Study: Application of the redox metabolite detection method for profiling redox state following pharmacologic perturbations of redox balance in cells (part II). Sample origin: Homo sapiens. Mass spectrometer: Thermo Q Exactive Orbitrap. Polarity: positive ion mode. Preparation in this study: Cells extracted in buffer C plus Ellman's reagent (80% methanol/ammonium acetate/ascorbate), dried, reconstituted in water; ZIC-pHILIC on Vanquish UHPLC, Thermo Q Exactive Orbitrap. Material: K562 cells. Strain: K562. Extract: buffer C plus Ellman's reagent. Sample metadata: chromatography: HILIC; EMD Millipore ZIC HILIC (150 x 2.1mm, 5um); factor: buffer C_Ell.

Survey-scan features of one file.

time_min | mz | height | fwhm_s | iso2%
5.38 | 804.942 | 4.1e5 | 36 | -
5.38 | 132.142 | 4.1e5 | 13 | -
5.38 | 129.066 | 3.9e5 | 13 | -
5.38 | 127.061 | 3.8e5 | 9 | -
5.38 | 132.093 | 2.6e5 | 19 | -
5.38 | 243.170 | 2.6e5 | 13 | -
5.38 | 706.536 | 2.5e5 | 43 | -
5.38 | 279.158 | 2.2e5 | 97 | -
5.38 | 313.143 | 2.1e5 | 75 | -
5.38 | 87.093 | 2.0e5 | 11 | -
5.38 | 759.570 | 1.9e5 | 40 | -
5.38 | 228.232 | 1.9e5 | 218 | -
5.38 | 244.190 | 1.9e5 | 82 | -
5.38 | 166.053 | 1.9e5 | 17 | -
5.38 | 237.196 | 1.8e5 | 58 | -
5.38 | 138.116 | 1.6e5 | 13 | -
5.38 | 159.149 | 1.4e5 | 51 | -
5.38 | 358.197 | 1.4e5 | 19 | -
5.38 | 720.588 | 1.2e5 | 45 | -
5.38 | 252.997 | 1.2e5 | 49 | -
5.38 | 131.896 | 1.1e5 | 9 | -
5.38 | 537.165 | 1.0e5 | 38 | -
5.38 | 814.629 | 1.0e5 | 38 | -
5.38 | 178.107 | 1.0e5 | 9 | -
5.38 | 235.169 | 9.9e4 | 51 | -
5.38 | 251.185 | 9.8e4 | 45 | -
5.38 | 282.221 | 9.3e4 | 11 | -
5.38 | 150.112 | 9.2e4 | 19 | -
5.38 | 429.198 | 8.9e4 | 11 | -
5.38 | 126.055 | 8.9e4 | 23 | -
5.38 | 252.101 | 8.4e4 | 19 | -
5.38 | 265.179 | 8.1e4 | 28 | -
5.38 | 746.569 | 7.5e4 | 23 | -
5.42 | 134.106 | 7.9e5 | 15 | -
5.42 | 86.093 | 3.1e5 | 9 | -
5.42 | 332.330 | 2.9e5 | 149 | -
5.42 | 320.133 | 1.6e5 | 19 | -
5.42 | 205.118 | 1.4e5 | 15 | -
5.42 | 132.088 | 1.4e5 | 11 | -
5.42 | 132.118 | 1.3e5 | 17 | -
5.42 | 154.086 | 1.3e5 | 19 | -
5.42 | 183.078 | 1.2e5 | 47 | -
5.42 | 444.270 | 1.1e5 | 15 | -
5.42 | 184.073 | 1.1e5 | 15 | -
5.42 | 172.169 | 9.7e4 | 38 | -
5.42 | 202.107 | 8.2e4 | 13 | -
5.42 | 394.352 | 6.9e4 | 9 | -
5.45 | 195.122 | 4.0e5 | 190 | -
5.45 | 86.100 | 2.2e5 | 11 | -
5.45 | 110.035 | 2.0e5 | 15 | -
5.45 | 198.128 | 1.2e5 | 88 | -
5.45 | 172.152 | 1.0e5 | 41 | -
5.45 | 447.347 | 9.1e4 | 9 | -
5.45 | 444.331 | 8.5e4 | 9 | -
5.45 | 820.915 | 8.1e4 | 19 | -
5.45 | 125.036 | 6.1e4 | 11 | -
5.49 | 121.072 | 3.0e5 | 13 | -
5.49 | 242.077 | 2.8e5 | 13 | -
5.49 | 653.103 | 9.4e4 | 19 | -
5.49 | 149.117 | 8.2e4 | 13 | -
5.49 | 168.065 | 7.3e4 | 15 | -
5.49 | 229.101 | 5.3e4 | 13 | -
5.49 | 526.431 | 5.0e4 | 11 | -
5.53 | 173.092 | 8.5e5 | 15 | -
5.53 | 155.081 | 5.7e5 | 15 | -
5.53 | 76.076 | 4.8e5 | 13 | -
5.53 | 428.275 | 2.1e5 | 21 | -
5.53 | 269.124 | 2.0e5 | 41 | -
5.53 | 204.107 | 1.9e5 | 11 | -
5.53 | 281.085 | 1.8e5 | 11 | -
5.53 | 100.112 | 1.5e5 | 32 | -
5.53 | 227.086 | 1.1e5 | 15 | -
5.53 | 436.341 | 9.2e4 | 21 | -
5.53 | 532.439 | 9.1e4 | 15 | -
5.53 | 164.070 | 8.6e4 | 13 | -
5.53 | 145.170 | 7.6e4 | 17 | -
5.53 | 460.269 | 7.4e4 | 9 | -
5.53 | 204.156 | 7.1e4 | 9 | -
5.53 | 808.583 | 6.1e4 | 11 | -
5.53 | 174.040 | 5.4e4 | 11 | -
5.56 | 204.115 | 9.8e5 | 15 | -
5.56 | 284.196 | 8.1e5 | 56 | -
5.56 | 266.088 | 5.2e5 | 19 | -
5.56 | 204.110 | 3.4e5 | 15 | -
5.56 | 408.970 | 2.8e5 | 30 | -
5.56 | 216.098 | 1.7e5 | 17 | -
5.56 | 204.202 | 1.5e5 | 19 | -
5.56 | 710.199 | 1.4e5 | 17 | -
5.56 | 340.267 | 1.4e5 | 17 | -
5.56 | 102.091 | 1.4e5 | 24 | -
5.56 | 560.470 | 1.2e5 | 17 | -
5.56 | 125.071 | 1.1e5 | 26 | -
5.56 | 464.372 | 1.0e5 | 17 | -
5.56 | 372.065 | 1.0e5 | 24 | -
5.56 | 374.062 | 9.7e4 | 38 | -
5.56 | 128.071 | 6.1e4 | 9 | -
5.60 | 202.119 | 5.4e5 | 21 | -
5.60 | 85.028 | 3.6e5 | 17 | -
5.60 | 151.096 | 1.3e5 | 43 | -
5.60 | 88.050 | 6.9e4 | 9 | -
5.60 | 304.248 | 6.1e4 | 17 | -
5.60 | 474.379 | 5.8e4 | 9 | -
5.60 | 150.112 | 5.1e4 | 9 | -
5.63 | 358.233 | 1.2e5 | 49 | -
5.63 | 358.295 | 6.7e4 | 9 | -
5.67 | 116.070 | 5.1e5 | 19 | -
5.67 | 284.098 | 4.1e5 | 26 | -
5.67 | 300.120 | 4.1e5 | 13 | -
5.67 | 84.044 | 2.4e5 | 19 | -
5.67 | 204.136 | 2.1e5 | 11 | -
5.67 | 431.383 | 1.8e5 | 53 | -
5.67 | 191.164 | 1.4e5 | 60 | -
5.67 | 332.145 | 1.2e5 | 39 | -
5.67 | 576.409 | 1.2e5 | 24 | -
5.67 | 128.045 | 6.8e4 | 11 | -
5.67 | 211.169 | 5.1e4 | 9 | -
5.70 | 194.084 | 7.6e5 | 24 | -
5.70 | 145.049 | 6.1e5 | 19 | -
5.70 | 350.182 | 1.7e5 | 11 | -
5.70 | 177.058 | 1.7e5 | 21 | -
5.70 | 86.093 | 1.7e5 | 11 | -
5.70 | 212.090 | 1.5e5 | 15 | -
5.70 | 106.086 | 1.5e5 | 13 | -
5.70 | 204.087 | 1.2e5 | 15 | -
5.70 | 826.923 | 1.1e5 | 21 | -
5.70 | 216.066 | 1.0e5 | 13 | -
5.70 | 330.008 | 1.0e5 | 24 | -
5.70 | 84.081 | 9.6e4 | 15 | -
5.70 | 482.405 | 9.2e4 | 17 | -
5.70 | 231.097 | 7.9e4 | 19 | -
5.70 | 209.154 | 7.2e4 | 13 | -
5.70 | 168.090 | 6.8e4 | 13 | -
5.70 | 90.091 | 6.7e4 | 13 | -
5.70 | 121.039 | 6.7e4 | 9 | -
5.70 | 76.356 | 5.4e4 | 11 | -
5.74 | 132.096 | 8.9e5 | 19 | -
5.74 | 160.097 | 3.8e5 | 15 | -
5.74 | 132.142 | 2.1e5 | 17 | -
5.74 | 184.058 | 1.4e5 | 9 | -
5.74 | 139.050 | 1.2e5 | 49 | -
5.74 | 537.166 | 1.0e5 | 9 | -
5.74 | 469.436 | 8.8e4 | 15 | -
5.74 | 206.048 | 6.3e4 | 13 | -
5.78 | 86.098 | 7.9e5 | 11 | -
5.78 | 132.108 | 3.6e5 | 13 | -
5.78 | 331.001 | 3.1e5 | 252 | -
5.78 | 137.046 | 2.7e5 | 17 | -
5.78 | 416.260 | 1.4e5 | 11 | -
5.78 | 252.101 | 1.2e5 | 19 | -
5.78 | 236.124 | 1.2e5 | 17 | -
5.78 | 444.270 | 1.0e5 | 13 | -
5.78 | 294.054 | 9.6e4 | 26 | -
5.81 | 92.110 | 6.3e5 | 15 | -
5.81 | 133.099 | 5.7e5 | 17 | -
5.81 | 425.300 | 3.7e5 | 21 | -
5.81 | 87.093 | 2.3e5 | 13 | -
5.81 | 115.075 | 2.1e5 | 13 | -
5.81 | 321.201 | 1.9e5 | 11 | -
5.81 | 342.169 | 1.8e5 | 17 | -
5.81 | 263.076 | 1.7e5 | 21 | -
5.81 | 652.029 | 1.7e5 | 52 | -
5.81 | 203.081 | 1.7e5 | 15 | -
5.81 | 371.236 | 1.6e5 | 17 | -
5.81 | 594.018 | 1.5e5 | 15 | -
5.81 | 179.106 | 1.2e5 | 58 | -
5.81 | 222.087 | 1.0e5 | 28 | -
5.81 | 620.435 | 1.0e5 | 64 | -
5.81 | 234.185 | 9.0e4 | 56 | -
5.85 | 440.942 | 9.5e5 | 34 | -
5.85 | 118.081 | 8.7e5 | 13 | -
5.85 | 176.066 | 5.2e5 | 17 | -
5.85 | 86.099 | 5.2e5 | 11 | -
5.85 | 135.101 | 3.4e5 | 288 | -
5.85 | 118.119 | 3.3e5 | 9 | -
5.85 | 858.895 | 2.5e5 | 54 | -
5.85 | 554.334 | 1.8e5 | 15 | -
5.85 | 194.102 | 1.6e5 | 17 | -
5.85 | 432.237 | 1.5e5 | 17 | -
5.85 | 329.142 | 1.2e5 | 15 | -
5.85 | 74.060 | 1.2e5 | 22 | -
5.85 | 226.025 | 1.2e5 | 19 | -
5.85 | 746.568 | 8.6e4 | 15 | -
5.88 | 257.147 | 2.3e5 | 15 | -
5.88 | 131.162 | 2.0e5 | 86 | -
5.88 | 140.068 | 1.7e5 | 22 | -
5.88 | 366.186 | 1.5e5 | 9 | -
5.88 | 189.087 | 1.4e5 | 39 | -
5.88 | 442.938 | 9.3e4 | 11 | -
5.92 | 441.946 | 1.9e5 | 28 | -
5.92 | 312.110 | 1.8e5 | 39 | -
5.92 | 86.100 | 1.8e5 | 9 | -
5.92 | 117.912 | 1.6e5 | 11 | -
5.92 | 118.262 | 1.6e5 | 11 | -
5.92 | 759.569 | 1.2e5 | 26 | -
5.92 | 444.331 | 1.1e5 | 22 | -
5.92 | 532.439 | 6.3e4 | 13 | -
5.95 | 248.149 | 1.1e6 | 17 | -
5.95 | 118.121 | 3.4e5 | 15 | -
5.95 | 258.108 | 2.0e5 | 17 | -
5.95 | 118.073 | 1.4e5 | 9 | -
5.95 | 313.175 | 1.3e5 | 80 | -
5.95 | 560.469 | 1.2e5 | 26 | -
5.95 | 526.430 | 7.8e4 | 9 | -
5.99 | 171.138 | 2.2e5 | 94 | -
5.99 | 176.092 | 1.4e5 | 50 | -
5.99 | 177.113 | 1.2e5 | 88 | -
5.99 | 157.133 | 1.2e5 | 26 | -
5.99 | 374.062 | 1.1e5 | 11 | -
5.99 | 208.169 | 1.1e5 | 30 | -
5.99 | 438.378 | 1.0e5 | 11 | -
5.99 | 325.143 | 8.7e4 | 59 | -
5.99 | 116.107 | 8.4e4 | 9 | -
5.99 | 482.404 | 7.6e4 | 9 | -
5.99 | 358.294 | 6.3e4 | 9 | -
5.99 | 215.139 | 5.6e4 | 19 | -
6.03 | 174.123 | 9.2e5 | 15 | -
6.03 | 339.263 | 7.8e5 | 30 | -
6.03 | 288.191 | 3.1e5 | 24 | -
6.03 | 176.139 | 2.0e5 | 28 | -
6.03 | 162.998 | 1.4e5 | 32 | -
6.03 | 464.372 | 1.2e5 | 26 | -
6.03 | 252.997 | 1.0e5 | 32 | -
6.03 | 399.249 | 9.2e4 | 32 | -
6.03 | 436.341 | 7.7e4 | 24 | -
6.03 | 674.010 | 6.7e4 | 9 | -
6.06 | 138.048 | 1.1e6 | 11 | -
6.06 | 158.081 | 6.6e5 | 41 | -
6.06 | 90.066 | 3.1e5 | 13 | -
6.06 | 194.022 | 2.8e5 | 17 | -
6.06 | 171.028 | 2.6e5 | 15 | -
6.06 | 150.063 | 2.4e5 | 11 | -
6.06 | 287.118 | 2.2e5 | 11 | -
6.06 | 130.065 | 1.5e5 | 19 | -
6.06 | 166.107 | 1.4e5 | 19 | -
6.06 | 294.054 | 1.2e5 | 26 | -
6.06 | 272.112 | 1.1e5 | 59 | -
6.06 | 415.009 | 1.1e5 | 32 | -
6.06 | 358.233 | 1.1e5 | 24 | -
6.06 | 654.950 | 9.3e4 | 19 | -
6.06 | 620.435 | 9.2e4 | 65 | -
6.06 | 85.028 | 9.1e4 | 15 | -
6.06 | 150.107 | 8.9e4 | 13 | -
6.06 | 97.991 | 6.1e4 | 24 | -
6.06 | 443.228 | 5.8e4 | 9 | -
6.10 | 151.058 | 4.5e5 | 15 | -
6.10 | 144.081 | 4.2e5 | 17 | -
6.10 | 150.064 | 3.5e5 | 15 | -
6.10 | 228.082 | 3.3e5 | 19 | -
6.10 | 132.081 | 3.1e5 | 19 | -
6.10 | 337.161 | 3.0e5 | 13 | -
6.10 | 170.060 | 2.3e5 | 17 | -
6.10 | 206.094 | 1.9e5 | 17 | -
6.10 | 431.383 | 1.9e5 | 35 | -
6.10 | 188.079 | 1.7e5 | 9 | -
6.10 | 205.107 | 1.6e5 | 9 | -
6.10 | 156.051 | 1.5e5 | 13 | -
6.10 | 178.130 | 1.4e5 | 13 | -
6.10 | 431.168 | 1.2e5 | 15 | -
6.10 | 159.117 | 1.1e5 | 22 | -
6.10 | 125.071 | 1.1e5 | 24 | -
6.10 | 251.185 | 9.3e4 | 28 | -
6.10 | 159.149 | 9.2e4 | 61 | -
6.10 | 852.176 | 7.9e4 | 9 | -
6.10 | 158.096 | 7.7e4 | 26 | -
6.10 | 160.075 | 6.6e4 | 13 | -
6.10 | 91.054 | 5.2e4 | 13 | -
6.14 | 409.186 | 1.0e6 | 17 | -
6.14 | 146.060 | 9.9e5 | 17 | -
6.14 | 192.050 | 8.3e5 | 69 | -
6.14 | 159.091 | 7.4e5 | 19 | -
6.14 | 160.108 | 6.4e5 | 13 | -
6.14 | 249.060 | 4.4e5 | 19 | -
6.14 | 118.065 | 3.8e5 | 17 | -
6.14 | 87.026 | 2.5e5 | 17 | -
6.14 | 151.055 | 2.2e5 | 15 | -
6.14 | 158.068 | 1.9e5 | 15 | -
6.14 | 215.130 | 1.8e5 | 15 | -
6.14 | 645.032 | 1.7e5 | 22 | -
6.14 | 198.104 | 1.5e5 | 19 | -
6.14 | 420.223 | 1.5e5 | 15 | -
6.14 | 421.335 | 1.4e5 | 56 | -
6.14 | 155.068 | 1.3e5 | 13 | -
6.14 | 388.189 | 1.3e5 | 13 | -
6.14 | 105.037 | 1.3e5 | 15 | -
6.14 | 143.073 | 1.3e5 | 17 | -
6.14 | 189.067 | 1.1e5 | 15 | -
6.14 | 227.175 | 1.1e5 | 67 | -
6.14 | 109.063 | 1.1e5 | 17 | -
6.14 | 185.165 | 1.0e5 | 19 | -
6.14 | 632.968 | 9.2e4 | 19 | -
6.14 | 747.606 | 7.9e4 | 17 | -
6.14 | 344.227 | 7.7e4 | 11 | -
6.14 | 416.184 | 7.3e4 | 13 | -
6.14 | 304.247 | 6.4e4 | 20 | -
6.14 | 169.133 | 6.2e4 | 17 | -
6.14 | 115.054 | 6.1e4 | 9 | -
6.17 | 243.052 | 7.3e5 | 19 | -
6.17 | 156.077 | 3.4e5 | 52 | -
6.17 | 205.089 | 1.8e5 | 11 | -
6.17 | 188.062 | 1.8e5 | 19 | -
6.17 | 299.118 | 1.6e5 | 19 | -
6.17 | 509.217 | 1.5e5 | 17 | -
6.17 | 238.115 | 1.5e5 | 17 | -
6.17 | 208.118 | 1.2e5 | 24 | -
6.17 | 234.982 | 1.1e5 | 22 | -
6.17 | 117.057 | 9.2e4 | 13 | -
6.17 | 145.170 | 8.8e4 | 69 | -
6.17 | 561.302 | 8.1e4 | 11 | -
6.17 | 244.129 | 7.7e4 | 11 | -
6.17 | 134.031 | 7.7e4 | 17 | -
6.17 | 150.112 | 6.7e4 | 17 | -
6.17 | 256.175 | 5.6e4 | 13 | -
6.17 | 219.195 | 5.4e4 | 11 | -
6.21 | 193.095 | 1.6e5 | 41 | -
6.21 | 185.064 | 1.3e5 | 9 | -
6.21 | 270.217 | 1.2e5 | 43 | -
6.21 | 203.139 | 1.1e5 | 13 | -
6.21 | 300.201 | 8.1e4 | 28 | -
6.21 | 400.243 | 7.2e4 | 11 | -
6.21 | 698.386 | 6.4e4 | 9 | -
6.24 | 138.055 | 7.5e5 | 19 | -
6.24 | 178.086 | 4.6e5 | 15 | -
6.24 | 168.077 | 4.5e5 | 26 | -
6.24 | 174.998 | 1.5e5 | 32 | -
6.24 | 374.062 | 1.1e5 | 13 | -
6.24 | 150.077 | 8.5e4 | 9 | -
6.24 | 225.084 | 8.3e4 | 11 | -
6.24 | 163.075 | 7.5e4 | 15 | -
6.24 | 74.097 | 7.1e4 | 11 | -
6.24 | 538.163 | 5.7e4 | 15 | -
6.24 | 209.153 | 5.6e4 | 9 | -
6.28 | 709.196 | 5.6e5 | 19 | -
6.28 | 601.334 | 4.3e5 | 22 | -
6.28 | 337.111 | 2.2e5 | 15 | -
6.28 | 428.275 | 1.8e5 | 26 | -
6.28 | 159.065 | 1.2e5 | 17 | -
6.28 | 165.051 | 1.0e5 | 22 | -
6.28 | 526.431 | 7.1e4 | 11 | -
6.28 | 121.039 | 7.0e4 | 19 | -
6.32 | 237.108 | 5.5e4 | 9 | -
6.35 | 141.066 | 5.4e5 | 9 | -
6.35 | 174.014 | 3.1e5 | 17 | -
6.35 | 184.060 | 2.9e5 | 9 | -
6.35 | 257.053 | 2.7e5 | 13 | -
6.35 | 198.087 | 2.3e5 | 15 | -
6.35 | 182.190 | 2.1e5 | 30 | -
6.35 | 227.102 | 2.0e5 | 45 | -
6.35 | 199.063 | 1.7e5 | 13 | -
6.35 | 202.071 | 1.5e5 | 11 | -
6.35 | 186.087 | 1.2e5 | 17 | -
6.35 | 385.255 | 1.1e5 | 35 | -
6.35 | 181.028 | 7.2e4 | 9 | -
6.35 | 120.055 | 7.1e4 | 67 | -
6.39 | 123.055 | 1.1e6 | 6 | -
6.39 | 245.149 | 5.7e5 | 11 | -
6.39 | 170.117 | 5.5e5 | 13 | -
6.39 | 115.123 | 4.0e5 | 78 | -
6.39 | 413.141 | 4.0e5 | 13 | -
6.39 | 423.187 | 3.9e5 | 9 | -
6.39 | 710.199 | 2.7e5 | 17 | -
6.39 | 261.120 | 2.7e5 | 26 | -
6.39 | 181.053 | 2.3e5 | 9 | -
6.39 | 316.187 | 1.1e5 | 11 | -
6.39 | 324.128 | 1.0e5 | 9 | -
6.39 | 330.008 | 9.9e4 | 74 | -
6.39 | 214.126 | 9.8e4 | 67 | -
6.39 | 329.181 | 8.3e4 | 9 | -
6.39 | 170.165 | 7.3e4 | 24 | -
6.42 | 371.192 | 8.6e5 | 9 | -
6.42 | 600.074 | 7.8e5 | 11 | -
6.42 | 244.079 | 6.0e5 | 17 | -
6.42 | 171.076 | 5.7e5 | 11 | -
6.42 | 102.055 | 5.5e5 | 13 | -
6.42 | 253.129 | 5.5e5 | 13 | -
6.42 | 375.031 | 4.9e5 | 9 | -
6.42 | 346.110 | 4.9e5 | 9 | -
6.42 | 244.092 | 4.9e5 | 13 | -
6.42 | 159.076 | 4.8e5 | 13 | -
6.42 | 392.057 | 4.7e5 | 9 | -
6.42 | 418.961 | 4.7e5 | 9 | -
6.42 | 112.050 | 4.7e5 | 13 | -
6.42 | 204.043 | 4.4e5 | 30 | -
6.42 | 72.566 | 4.0e5 | 9 | -
6.42 | 120.065 | 3.9e5 | 13 | -
6.42 | 203.102 | 3.8e5 | 13 | -
6.42 | 174.076 | 3.5e5 | 9 | -
6.42 | 196.097 | 3.4e5 | 9 | -
6.42 | 131.047 | 3.3e5 | 9 | -
6.42 | 217.118 | 3.2e5 | 15 | -
6.42 | 144.065 | 3.0e5 | 11 | -
6.42 | 146.081 | 3.0e5 | 11 | -
6.42 | 72.565 | 2.7e5 | 9 | -
6.42 | 161.092 | 2.7e5 | 9 | -
6.42 | 357.020 | 2.5e5 | 9 | -
6.42 | 230.113 | 2.4e5 | 13 | -
6.42 | 367.149 | 2.2e5 | 9 | -
6.42 | 327.165 | 2.1e5 | 9 | -
6.42 | 691.058 | 1.6e5 | 9 | -
6.42 | 201.087 | 1.5e5 | 15 | -
6.42 | 677.241 | 1.5e5 | 19 | -
